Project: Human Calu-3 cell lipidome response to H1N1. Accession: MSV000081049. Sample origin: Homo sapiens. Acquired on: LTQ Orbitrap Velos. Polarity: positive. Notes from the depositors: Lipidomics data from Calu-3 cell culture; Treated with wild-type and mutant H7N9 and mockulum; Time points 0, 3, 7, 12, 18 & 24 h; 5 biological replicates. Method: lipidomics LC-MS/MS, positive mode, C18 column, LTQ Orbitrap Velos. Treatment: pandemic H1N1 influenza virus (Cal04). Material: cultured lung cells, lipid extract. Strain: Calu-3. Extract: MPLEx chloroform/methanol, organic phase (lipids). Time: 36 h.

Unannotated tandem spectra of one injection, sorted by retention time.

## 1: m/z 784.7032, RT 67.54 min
{"peakList": [[502.5893, 999], [725.5923, 621], [184.1281, 372], [766.7983, 277], [767.8085, 253], [264.2693, 221], [501.3844, 212], [528.5516, 211], [640.5980, 162], [529.6819, 142], [530.6206, 141], [539.4285, 139], [500.7162, 134], [626.6294, 114], [446.2763, 109], [392.4229, 106], [527.4705, 101], [728.2812, 99], [503.3922, 99], [612.7328, 97], [579.6221, 95], [741.4569, 89], [347.1650, 88], [661.5504, 86], [514.7393, 84], [639.6851, 82], [599.6290, 80], [262.2533, 79]]}

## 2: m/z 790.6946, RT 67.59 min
{"peakList": [[790.6909, 999], [762.7360, 91], [667.6401, 68], [773.0472, 50], [741.3175, 35], [731.7231, 34], [632.8868, 32], [765.3135, 31], [681.2926, 30], [555.4583, 30], [729.4932, 26], [771.1614, 24], [506.4037, 23], [754.7168, 23], [772.4142, 16], [184.2271, 16], [747.0607, 15], [744.4340, 14], [601.8106, 12], [645.7322, 12], [727.4012, 7]]}

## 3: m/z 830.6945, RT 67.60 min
{"peakList": [[184.0059, 999], [689.6880, 413], [185.0776, 255], [771.6599, 103], [186.1035, 67], [574.5979, 61], [813.0765, 46], [590.5804, 42], [631.9067, 41], [592.7378, 41], [812.0073, 39], [619.6229, 39], [327.2150, 34], [565.8143, 30], [591.8179, 30], [813.8065, 29], [578.4159, 29], [533.5399, 29], [607.6611, 28], [606.5100, 27], [603.5381, 27], [602.7959, 27], [461.1310, 26], [620.7400, 26], [805.2871, 25], [563.6689, 24], [794.0228, 22], [546.7286, 21]]}

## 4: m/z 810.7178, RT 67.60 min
{"peakList": [[184.0729, 999], [146.9816, 302], [207.9978, 163], [264.2676, 142], [627.5253, 142], [751.5676, 90], [605.5347, 63], [120.9662, 47], [603.5438, 41], [164.0078, 38], [126.0260, 30], [92.8676, 28], [207.9664, 27], [226.8167, 27], [93.1148, 25], [321.2641, 24], [136.1748, 24], [141.9449, 21], [141.9402, 20]]}

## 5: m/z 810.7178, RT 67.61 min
{"peakList": [[751.7065, 999], [630.6603, 558], [792.8510, 481], [502.6819, 181], [767.7054, 120], [632.5710, 118], [528.8155, 115], [793.7997, 109], [264.2007, 99], [752.8099, 93], [583.6289, 82], [648.9808, 77], [627.6462, 76], [636.7887, 75], [807.8177, 73], [764.7383, 72], [558.5758, 70], [626.4159, 67], [750.3918, 67], [527.2748, 67], [207.1685, 66], [530.6196, 64], [766.3026, 61], [480.0289, 61], [779.1885, 54], [459.4310, 52], [543.5715, 52], [628.5964, 51]]}

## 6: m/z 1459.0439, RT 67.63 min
{"peakList": [[881.5568, 999], [853.4994, 944], [882.6615, 774], [880.5481, 767], [854.6023, 739], [852.6553, 667], [851.5052, 370], [607.6385, 354], [883.6539, 308], [1442.3455, 262], [855.4462, 241], [1441.4711, 209], [578.5852, 202], [879.5829, 176], [580.5500, 157], [601.4659, 151], [1355.5037, 149], [606.6367, 139], [1347.9596, 131], [608.7433, 126], [821.4321, 123], [900.8029, 113], [1377.6450, 109], [605.6761, 109], [575.5266, 105], [1432.3595, 101], [856.1349, 101], [843.5674, 99]]}

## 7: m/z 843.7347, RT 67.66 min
{"peakList": [[587.6589, 999], [184.0968, 700], [825.2876, 657], [719.7856, 630], [601.4175, 363], [529.5400, 355], [692.8525, 313], [503.3056, 305], [822.3483, 299], [184.9612, 286], [698.7086, 267], [826.0304, 258], [697.8473, 247], [559.5916, 238], [436.3066, 221], [600.7126, 211], [808.9324, 197], [562.6598, 194], [770.0189, 185], [685.9102, 182], [785.7233, 172], [237.1766, 164], [758.1112, 161], [579.7888, 149], [448.4218, 134], [788.5139, 123], [281.1721, 107], [732.7866, 105]]}

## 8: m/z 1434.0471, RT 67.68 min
{"peakList": [[1416.2451, 999], [1415.5808, 550], [1434.0276, 534], [1277.7233, 488], [1260.8324, 299], [1263.2725, 292], [1374.3236, 289], [671.5050, 228], [1375.1194, 218], [1272.3069, 211], [1372.1667, 210], [1363.2623, 210], [1336.2080, 210], [990.5205, 206], [1022.4297, 203], [1384.0021, 200], [821.5726, 198], [1184.0955, 182], [1332.5107, 179], [896.5385, 178], [1148.8494, 171], [841.2775, 165], [1301.5327, 161], [1346.3378, 157], [854.7941, 150], [579.0281, 142], [1028.2399, 141], [871.5684, 141]]}

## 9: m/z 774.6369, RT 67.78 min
{"peakList": [[757.7260, 999], [184.0286, 807], [603.5391, 657], [547.6387, 609], [745.0868, 418], [575.6266, 418], [463.4346, 377], [729.7261, 349], [493.4375, 270], [744.0480, 254], [523.4999, 251], [468.3751, 228], [529.4603, 219], [490.3140, 195], [371.2300, 193], [519.5483, 184], [549.6614, 166], [621.6364, 162], [593.3068, 154], [451.4473, 147], [619.4429, 139], [615.7716, 134], [287.2201, 130], [759.7257, 129], [477.7954, 129], [368.1412, 128], [732.3264, 124], [435.3562, 93]]}

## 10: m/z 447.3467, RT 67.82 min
{"peakList": [[289.1308, 999], [141.1165, 721], [307.1793, 231], [85.0944, 99], [429.4044, 70], [148.9932, 43], [405.3141, 25], [123.0939, 14], [331.3624, 14], [371.9067, 13], [287.0818, 13], [178.9465, 12], [431.2112, 12], [392.2267, 11], [321.2849, 10]]}

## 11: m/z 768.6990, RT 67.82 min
{"peakList": [[468.4824, 999], [469.4722, 919], [523.5408, 837], [551.5661, 820], [709.5686, 729], [579.6904, 662], [495.5163, 628], [550.5731, 587], [751.7512, 550], [522.5856, 512], [496.5019, 430], [497.5156, 424], [494.5065, 373], [467.5069, 351], [578.6758, 307], [493.4706, 250], [521.5176, 184], [627.6082, 129], [577.7249, 121], [549.5485, 100], [750.8712, 84], [184.1371, 80], [725.7964, 47], [670.5729, 45], [524.5424, 41], [525.6807, 31], [710.2314, 26], [563.5487, 25]]}

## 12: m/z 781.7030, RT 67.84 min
{"peakList": [[763.8513, 999], [497.6996, 382], [708.4550, 297], [479.5606, 257], [598.5341, 200], [313.2633, 171], [722.7810, 161], [486.3902, 146], [311.3456, 136], [382.3461, 134], [764.7585, 128], [300.8746, 124], [515.7749, 115], [451.4223, 115], [669.7322, 111], [413.0892, 101], [751.5344, 89], [597.5806, 74], [514.6620, 74], [517.3586, 73], [564.5867, 72], [403.4947, 68], [509.3029, 68], [634.5092, 52], [427.3508, 39], [683.3159, 29]]}

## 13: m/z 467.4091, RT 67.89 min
{"peakList": [[239.2204, 999], [155.1123, 827], [211.1861, 294], [183.1340, 250], [109.1352, 193], [137.1445, 182], [221.2198, 107], [125.1558, 54], [127.1368, 38], [139.1610, 31], [267.3009, 31], [295.2801, 31]]}

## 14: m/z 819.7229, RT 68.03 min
{"peakList": [[548.5039, 999], [802.7188, 559], [520.4197, 350], [547.5516, 305], [576.5878, 269], [535.6368, 241], [550.4497, 226], [563.6282, 205], [507.5420, 201], [509.5863, 201], [522.4684, 196], [519.4303, 188], [602.5776, 187], [481.5401, 178], [574.6376, 176], [537.5497, 126], [521.4456, 125], [601.6040, 107], [573.6564, 95], [184.0655, 86], [575.5115, 75], [546.8000, 53], [549.5608, 50], [577.6242, 49], [721.6646, 41], [784.7874, 38], [801.7626, 35], [630.6729, 33]]}

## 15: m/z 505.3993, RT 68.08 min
{"peakList": [[252.9126, 999], [239.1521, 707], [97.0261, 553], [335.0635, 464], [235.2501, 412], [167.0969, 401], [363.2658, 384], [345.2997, 379], [161.1771, 370], [398.0290, 341], [263.2367, 339], [237.2567, 256], [339.3272, 203], [487.6609, 166], [174.8728, 134], [265.1856, 122]]}

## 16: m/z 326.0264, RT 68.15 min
{"peakList": [[266.9891, 999], [224.9785, 513], [266.0054, 401], [223.9779, 82], [222.9935, 24], [284.9996, 18], [248.9734, 15], [284.0149, 14], [233.0356, 13], [207.9750, 13], [153.0701, 11]]}

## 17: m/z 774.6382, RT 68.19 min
{"peakList": [[184.1132, 999], [518.6965, 652], [686.8270, 614], [756.6991, 567], [476.0471, 485], [752.3613, 293], [758.9821, 282], [672.8535, 241], [451.3540, 180], [525.5151, 178], [353.2475, 161], [492.4236, 125], [651.6978, 99], [465.1084, 97]]}

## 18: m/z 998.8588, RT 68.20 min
{"peakList": [[537.6064, 999], [555.5269, 642], [313.2913, 330], [963.8938, 175], [563.6585, 172], [980.8767, 171], [427.2631, 105], [982.0496, 88], [739.7522, 81], [938.2458, 76], [581.5393, 61], [979.9847, 54], [538.6256, 53], [553.5731, 45], [713.9230, 43], [940.9348, 36], [815.3483, 35], [952.4457, 33], [715.4829, 31], [604.4741, 31], [789.0425, 29], [535.4770, 27], [990.5477, 25], [401.3703, 24], [630.4240, 24], [373.2593, 24], [962.9213, 23], [742.6041, 23]]}

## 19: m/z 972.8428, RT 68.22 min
{"peakList": [[954.8552, 999], [537.5913, 683], [555.7322, 478], [956.0553, 397], [645.5078, 311], [913.7836, 211], [651.5116, 206], [579.6875, 183], [853.6420, 176], [509.5909, 141], [671.4811, 138], [937.9957, 126], [789.7562, 121], [626.6117, 118], [574.6362, 118], [717.7164, 115], [951.5315, 106], [744.5791, 104], [785.4640, 102], [583.7808, 97], [547.5827, 96], [589.5870, 94], [700.4323, 92], [800.8459, 91], [320.2498, 91], [695.6835, 86], [659.7798, 81], [685.6161, 78]]}

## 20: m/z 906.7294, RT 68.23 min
{"peakList": [[847.8105, 999], [184.0133, 520], [846.6519, 387], [888.2413, 185], [624.5609, 170], [723.7224, 165], [848.7416, 161], [888.9208, 132], [650.7080, 117], [889.8104, 115], [466.3459, 98], [647.8481, 94], [575.9470, 89], [837.2557, 85], [369.3109, 83], [863.7247, 81], [596.5540, 80], [663.6958, 76], [876.7703, 73], [561.5277, 67], [845.4728, 64], [879.4650, 63], [438.3303, 63], [545.2337, 62], [831.8789, 62], [605.6102, 61], [826.6299, 59], [765.8762, 58]]}

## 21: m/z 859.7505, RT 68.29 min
{"peakList": [[718.8438, 999], [603.7449, 775], [185.1373, 716], [184.0392, 536], [577.5730, 456], [604.4495, 402], [801.9058, 401], [842.1490, 328], [565.5334, 318], [575.0386, 304], [576.0352, 293], [800.6191, 250], [677.8248, 249], [492.4101, 233], [607.6139, 230], [535.5078, 208], [186.0532, 207], [595.7538, 199], [323.1664, 198], [768.7721, 188], [733.5436, 187], [321.3368, 171], [816.8689, 159], [827.3110, 150], [701.8542, 149], [842.7977, 131], [828.6029, 131], [631.5928, 128]]}

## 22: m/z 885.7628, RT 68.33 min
{"peakList": [[184.0728, 999], [185.0765, 114], [124.9996, 26], [186.0772, 23], [95.0856, 21], [566.5160, 17], [603.5338, 10]]}

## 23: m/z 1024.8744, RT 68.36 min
{"peakList": [[563.6313, 999], [1006.9678, 498], [581.5732, 441], [1005.9525, 332], [965.7831, 301], [339.3286, 254], [964.5972, 216], [427.2397, 197], [989.9333, 143], [878.8555, 139], [577.7399, 126], [388.0062, 108], [966.8832, 106], [744.7421, 95], [988.8461, 78], [1007.9589, 78], [575.5862, 76], [841.8217, 70], [614.5714, 69], [390.0751, 68], [313.2798, 65], [767.9067, 60], [447.9166, 53], [765.6675, 50], [504.2622, 50], [830.9153, 49], [996.8477, 46], [910.1194, 46]]}

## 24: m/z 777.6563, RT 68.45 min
{"peakList": [[777.6455, 999], [184.0596, 341], [747.2925, 204], [658.0057, 146], [185.0924, 143], [673.6440, 140], [653.6432, 114], [735.9021, 103], [769.2678, 102], [508.4396, 98], [759.8102, 85], [465.5524, 77], [493.3942, 75], [717.4696, 72], [597.5701, 69], [688.7283, 62], [563.4695, 60], [537.7517, 59], [416.0803, 54], [571.4529, 54], [393.2138, 46], [522.5389, 43], [770.9896, 41], [550.7170, 41], [675.7504, 41], [734.3289, 37], [740.3118, 34], [476.8578, 32]]}

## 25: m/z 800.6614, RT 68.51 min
{"peakList": [[184.0528, 999], [548.3915, 549], [741.3270, 523], [782.9550, 428], [502.6837, 214], [758.5780, 213], [639.6787, 199], [547.3538, 193], [552.5179, 190], [264.2996, 175], [545.5878, 164], [764.2941, 153], [295.1720, 138], [576.5173, 136], [320.3330, 131], [331.0635, 109], [753.2732, 90], [338.1658, 85], [296.2764, 80], [519.6809, 74], [764.9500, 74], [477.5770, 70], [559.5015, 62], [668.4181, 56], [757.4349, 55], [775.1290, 52], [646.6025, 50], [166.1947, 42]]}

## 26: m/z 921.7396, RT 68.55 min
{"peakList": [[905.8594, 999], [601.6107, 279], [602.5891, 236], [603.6215, 217], [576.6302, 189], [577.6157, 160], [623.5038, 151], [600.5729, 143], [904.6754, 136], [625.6249, 122], [863.6705, 113], [575.6476, 106], [622.5435, 105], [599.5748, 88], [621.6642, 86], [887.8187, 83], [862.6720, 76], [626.6937, 58], [651.5778, 44], [574.8695, 44], [837.9718, 41], [649.6689, 37], [624.6172, 36], [305.2617, 34], [723.4946, 33], [627.4376, 32], [341.3920, 32], [639.5408, 31]]}

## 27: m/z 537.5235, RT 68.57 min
{"peakList": [[494.7361, 999], [455.5394, 843], [225.0229, 810], [501.5367, 797], [353.3009, 712], [133.0329, 682], [281.2124, 642], [314.2707, 600], [299.1962, 555], [271.1724, 466], [338.1377, 435], [313.3484, 421], [221.0922, 363], [309.1579, 346], [235.1808, 313], [297.2625, 307], [502.5665, 294], [425.2869, 260], [137.0176, 259]]}

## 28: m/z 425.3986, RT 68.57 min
{"peakList": [[281.3116, 999], [127.1590, 589], [169.1707, 448], [141.1810, 348], [263.3131, 316], [155.1740, 301], [407.4806, 207], [185.1892, 179], [151.1725, 113], [137.1516, 91], [206.9361, 87], [249.1748, 78], [365.2878, 77], [285.2494, 70], [183.2321, 68], [239.2512, 67], [337.3765, 61], [269.1666, 47], [393.2740, 43], [323.2296, 42], [193.2121, 38], [238.1203, 28], [121.1321, 27], [145.1645, 25], [315.2773, 25], [362.1282, 25], [248.1748, 24], [313.3899, 24]]}

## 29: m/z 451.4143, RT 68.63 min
{"peakList": [[307.3177, 999], [289.3227, 778], [109.1400, 262], [149.0485, 186], [95.1182, 169], [121.0704, 150], [163.1689, 149], [191.2217, 134], [135.1519, 130], [137.1171, 124], [151.1757, 120], [123.1281, 103], [165.1577, 102], [205.2200, 90], [97.0520, 82], [233.2150, 71], [185.1897, 71], [433.4865, 68], [223.0445, 50], [219.1201, 47], [141.1203, 44], [303.2397, 44], [173.1224, 36], [207.2186, 35], [183.0186, 28], [415.3693, 25], [298.0978, 17], [99.1249, 17]]}

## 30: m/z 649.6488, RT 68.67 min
{"peakList": [[393.4521, 999], [239.1541, 693], [337.3343, 624], [297.3093, 465], [281.2592, 440], [197.2020, 430], [155.1695, 351], [631.7458, 351], [211.1950, 338], [253.2346, 315], [169.1544, 273], [183.2321, 248], [141.1180, 237], [267.2991, 190], [127.1412, 128], [575.6505, 95], [295.3318, 88], [392.7541, 88], [339.3822, 77], [309.3837, 71], [632.5854, 69], [564.4484, 66], [487.3223, 61], [221.2585, 60], [461.3720, 58], [333.3859, 55], [179.1129, 53], [417.2836, 50]]}

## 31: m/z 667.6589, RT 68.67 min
{"peakList": [[650.6647, 999], [311.3500, 816], [283.1844, 796], [421.3641, 739], [599.5161, 583], [649.7585, 581], [312.2924, 569], [447.4572, 561], [585.3948, 536], [448.4725, 488], [299.2287, 418], [381.3434, 405], [517.5541, 366], [608.6664, 346], [407.3365, 313], [175.1109, 307], [610.3615, 297], [285.3267, 290], [191.1340, 266], [463.3474, 258], [327.1673, 245], [598.6044, 233], [639.8121, 231], [651.4359, 228], [471.2917, 222], [353.3665, 222], [626.8007, 214], [239.1697, 207]]}

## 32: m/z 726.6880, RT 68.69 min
{"peakList": [[709.6440, 999], [708.7230, 847], [364.2649, 436], [453.4641, 408], [667.6544, 398], [565.6979, 326], [691.6313, 284], [363.3628, 250], [564.8484, 225], [390.4180, 192], [365.3378, 176], [668.6301, 166], [452.5149, 156], [451.4927, 139], [585.6571, 132], [313.2452, 131], [425.4732, 128], [427.4504, 123], [196.9850, 106], [683.4014, 96], [717.4138, 95], [509.3898, 86], [694.6560, 80], [481.5358, 70], [666.3260, 68], [426.4717, 65], [515.3502, 59], [337.3149, 56]]}

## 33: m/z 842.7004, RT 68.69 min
{"peakList": [[184.0205, 999], [825.6804, 900], [420.4717, 715], [560.6028, 678], [824.7792, 630], [719.8804, 604], [613.3885, 572], [569.4636, 494], [800.2094, 464], [591.4901, 374], [392.2582, 343], [600.5907, 284], [755.6587, 254], [630.6884, 252], [524.8344, 223], [658.7678, 222], [830.5695, 212], [796.9728, 205], [451.3188, 201], [574.4487, 199], [495.4690, 199], [586.6172, 195], [459.3877, 192], [628.6223, 175], [254.0775, 141], [530.6763, 134], [365.2740, 117], [588.4292, 112]]}

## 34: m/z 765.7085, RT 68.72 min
{"peakList": [[667.6543, 999], [641.6952, 849], [619.8767, 797], [642.6171, 797], [620.8997, 453], [708.3112, 404], [585.7125, 265], [748.8127, 260], [668.4669, 241], [229.0346, 226], [721.9736, 213], [747.7832, 175], [438.2017, 174], [511.5551, 173], [467.4404, 172], [564.6298, 171], [509.3607, 170], [453.6912, 162], [756.1409, 145], [468.3419, 122], [709.5503, 108], [689.7572, 103], [494.3062, 93], [444.2912, 91], [455.4392, 88], [174.0062, 86], [742.2076, 72], [483.4748, 72]]}

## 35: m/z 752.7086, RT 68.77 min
{"peakList": [[392.2517, 999], [734.6002, 696], [752.7014, 636], [735.5829, 455], [361.2667, 387], [654.5417, 315], [364.2738, 295], [709.5710, 170], [694.8743, 136], [389.3493, 122], [693.7582, 113], [611.5454, 105], [453.3566, 104], [717.7279, 93], [390.2798, 70], [710.6053, 69], [563.6036, 56], [493.4983, 49], [655.6979, 46], [591.5957, 39], [481.3750, 39], [692.6036, 31], [414.3052, 30], [524.5646, 27], [509.6062, 27], [496.3855, 26], [569.5322, 25], [711.6027, 25]]}

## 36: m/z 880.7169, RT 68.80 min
{"peakList": [[184.0938, 999], [821.7916, 562], [820.7721, 126], [739.6289, 113], [607.6188, 94], [862.7255, 90], [863.6981, 77], [592.5349, 71], [837.6881, 58], [263.1198, 48], [555.3625, 43], [469.3904, 38], [822.9669, 30], [269.2593, 30], [675.8740, 29], [259.1935, 26], [836.7145, 23], [666.4413, 21], [353.2987, 20], [587.6244, 20], [475.4839, 18], [252.2879, 18], [414.5096, 17], [593.8138, 17], [625.6898, 14], [319.0594, 13], [512.4393, 13], [697.7035, 12]]}

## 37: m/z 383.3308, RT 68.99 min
{"peakList": [[327.0826, 999], [327.9925, 170], [365.4446, 119], [339.1871, 73], [341.0254, 71], [271.2180, 68], [355.4335, 55], [189.1775, 41], [311.0799, 31], [368.1090, 29], [137.0265, 28], [241.2221, 28], [177.1852, 23], [248.2186, 22], [290.3606, 22], [197.0295, 20], [244.2023, 19], [161.0644, 15]]}

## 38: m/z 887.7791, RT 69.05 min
{"peakList": [[184.0727, 999], [887.7683, 927], [185.0765, 114], [633.5404, 103], [95.0856, 48], [631.5208, 43], [264.8954, 31], [249.8720, 28], [643.5568, 26], [109.1017, 25], [159.9751, 25], [381.3402, 25], [638.0460, 25], [366.0160, 24], [97.0322, 23], [589.4572, 22]]}

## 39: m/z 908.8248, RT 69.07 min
{"peakList": [[563.5641, 999], [891.8621, 337], [311.3659, 146], [890.8340, 79], [849.7234, 76], [635.6324, 61], [873.8405, 59], [626.0348, 54], [649.5531, 53], [313.1536, 48], [623.6740, 44], [561.5962, 43], [185.1376, 37], [609.6173, 36], [504.5782, 34], [850.5668, 32], [184.1067, 32], [900.2179, 31], [589.6060, 31], [293.2568, 27], [611.7478, 27], [575.6616, 27], [865.7271, 25], [595.7266, 22], [627.6191, 21], [638.1115, 21], [626.7672, 21], [569.8250, 21]]}

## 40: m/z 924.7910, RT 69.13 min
{"peakList": [[907.7988, 999], [602.5352, 261], [603.5661, 246], [625.5880, 137], [627.5696, 104], [576.6694, 103], [577.6797, 88], [653.6277, 86], [601.5804, 86], [624.5281, 83], [651.6823, 78], [889.8308, 72], [906.9410, 71], [626.6486, 49], [908.6034, 47], [604.6017, 45], [652.6263, 43], [650.5794, 36], [520.4875, 31], [575.5679, 29], [314.2640, 25], [628.7421, 25], [600.5626, 22], [623.6187, 21], [864.5377, 21], [492.5697, 20], [464.4471, 20], [490.5142, 17]]}

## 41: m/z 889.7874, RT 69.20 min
{"peakList": [[873.0348, 999], [872.2128, 780], [831.9543, 766], [609.6010, 636], [585.9247, 574], [566.6852, 473], [607.5261, 462], [854.7960, 458], [608.5648, 420], [634.6985, 395], [632.4199, 392], [860.9526, 358], [633.6348, 340], [767.4297, 329], [639.5101, 327], [571.7330, 318], [619.6852, 315], [883.1085, 305], [525.6662, 302], [325.2122, 295], [830.8431, 272], [611.4286, 250], [660.7269, 249], [616.5414, 240], [594.4330, 227], [620.5438, 227], [651.3511, 225], [549.9021, 224]]}

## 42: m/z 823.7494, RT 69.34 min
{"peakList": [[550.5040, 999], [578.6239, 938], [552.5712, 815], [551.5102, 774], [549.6525, 732], [524.5907, 730], [806.8419, 604], [523.5858, 575], [526.4664, 564], [525.5342, 453], [553.6444, 438], [577.6061, 424], [580.6065, 358], [554.6349, 336], [764.7267, 307], [579.5928, 276], [805.6898, 244], [765.6130, 222], [548.6693, 219], [184.0051, 195], [576.5991, 176], [521.5626, 140], [522.6332, 136], [725.6493, 125], [569.5339, 113], [795.8888, 91], [497.4544, 83], [496.4125, 82]]}

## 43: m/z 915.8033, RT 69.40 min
{"peakList": [[184.0728, 999], [915.7983, 508], [185.0763, 130], [95.0858, 100], [124.9995, 86], [678.3799, 78], [381.8550, 63], [875.4678, 61], [268.7099, 59], [507.2413, 59], [117.9492, 57], [168.8138, 57], [350.6754, 54], [236.1398, 53], [152.0789, 52], [386.8795, 51], [519.9995, 50], [135.9656, 50]]}

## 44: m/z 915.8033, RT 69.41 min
{"peakList": [[647.5000, 999], [897.6930, 953], [898.7513, 909], [659.5537, 695], [633.5095, 628], [611.7217, 610], [648.5903, 601], [636.5057, 577], [634.6094, 554], [857.9169, 390], [585.4080, 368], [623.7338, 353], [612.5829, 351], [660.6038, 334], [855.7328, 270], [856.6348, 259], [661.5293, 251], [687.7639, 207], [622.3873, 179], [732.6667, 168], [877.5087, 158], [261.3184, 157], [600.6425, 151], [635.5297, 149], [521.4213, 148], [549.6105, 145], [447.3475, 141], [586.6827, 140]]}

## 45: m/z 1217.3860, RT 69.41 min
{"peakList": [[934.5393, 999], [1201.0148, 948], [1200.1768, 932], [1163.4911, 704], [1025.1506, 639], [1096.4181, 623], [1035.6438, 615], [370.1558, 584], [1090.1649, 502], [1120.1000, 442], [1167.2424, 435], [628.7565, 420], [295.1843, 379], [1068.1495, 339], [782.1890, 330], [331.2066, 308], [1162.0117, 248], [414.9814, 245], [907.2087, 230], [369.1172, 226], [1174.2689, 214], [1171.8302, 194], [1110.0623, 190], [251.1969, 156], [580.5410, 134], [394.8052, 102], [512.4734, 89]]}

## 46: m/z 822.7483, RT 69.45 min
{"peakList": [[724.6631, 999], [763.4740, 891], [510.5582, 520], [499.6769, 449], [537.8494, 404], [523.5168, 373], [760.7761, 373], [766.6345, 341], [777.0673, 296], [571.4860, 291], [576.7438, 284], [681.4706, 282], [177.1976, 241], [509.7272, 217], [597.5063, 211], [565.5225, 208], [804.6390, 199], [625.1781, 189], [548.4623, 187], [629.1062, 171], [538.5630, 159], [569.1709, 145], [577.7141, 117], [566.4121, 108], [694.9745, 59]]}

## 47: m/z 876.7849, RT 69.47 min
{"peakList": [[621.5010, 999], [859.8733, 836], [595.4944, 780], [599.5312, 739], [597.5017, 697], [817.6486, 675], [623.6132, 392], [577.5491, 299], [579.5330, 177], [571.5726, 172], [575.5619, 153], [603.5903, 146], [601.6191, 141], [576.6373, 126], [841.8839, 117], [578.5433, 117], [602.7015, 109], [649.7445, 95], [573.5757, 89], [580.5840, 78], [604.6307, 71], [625.6124, 71], [564.6756, 57], [818.8307, 56], [605.6121, 52], [593.5815, 51], [550.4712, 51], [858.9016, 48]]}

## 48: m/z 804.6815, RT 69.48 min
{"peakList": [[184.0376, 999], [744.5364, 156], [680.6299, 138], [746.7131, 111], [473.4962, 98], [483.6803, 89], [550.2261, 87], [786.8026, 66], [184.8440, 58], [499.3481, 49], [548.5550, 48], [559.7965, 39], [787.5768, 28]]}

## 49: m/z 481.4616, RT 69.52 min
{"peakList": [[281.2298, 999], [225.0652, 674], [263.3010, 260], [155.1780, 191], [109.0855, 173], [290.2438, 168], [127.0798, 162], [309.3784, 160], [113.0669, 137], [123.0513, 133], [111.0899, 132], [141.1762, 122], [183.1605, 101], [253.2527, 87], [241.1439, 79], [297.2377, 78], [95.1311, 75], [207.1169, 71], [193.1486, 67], [150.0897, 65], [179.1986, 64], [124.0798, 59], [165.1649, 55], [251.2800, 52], [125.1085, 51], [423.0599, 50], [151.1403, 48], [226.2780, 44]]}

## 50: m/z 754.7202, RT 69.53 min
{"peakList": [[736.5686, 999], [737.5033, 921], [695.6897, 700], [735.7188, 384], [694.7852, 277], [696.4548, 244], [506.3681, 234], [711.7874, 187], [710.9392, 144], [594.6766, 137], [724.8051, 137], [457.3913, 136], [712.6439, 127], [674.5334, 123], [718.4197, 119], [487.7376, 115], [330.2639, 110], [571.6061, 109], [656.5564, 100], [744.9646, 95], [557.6561, 92], [676.5232, 91], [615.3448, 90], [552.5157, 89], [473.4242, 87], [455.6714, 85], [549.0166, 79], [507.4824, 76]]}

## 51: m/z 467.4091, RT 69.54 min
{"peakList": [[239.1230, 999], [155.1674, 846], [183.1666, 234], [211.1235, 226], [123.1533, 170], [136.9749, 116], [221.2385, 112], [109.0683, 106], [151.0272, 68], [449.2158, 51], [213.1707, 36], [240.2417, 33], [313.3737, 32], [343.1957, 29], [439.3634, 29], [97.0338, 26]]}
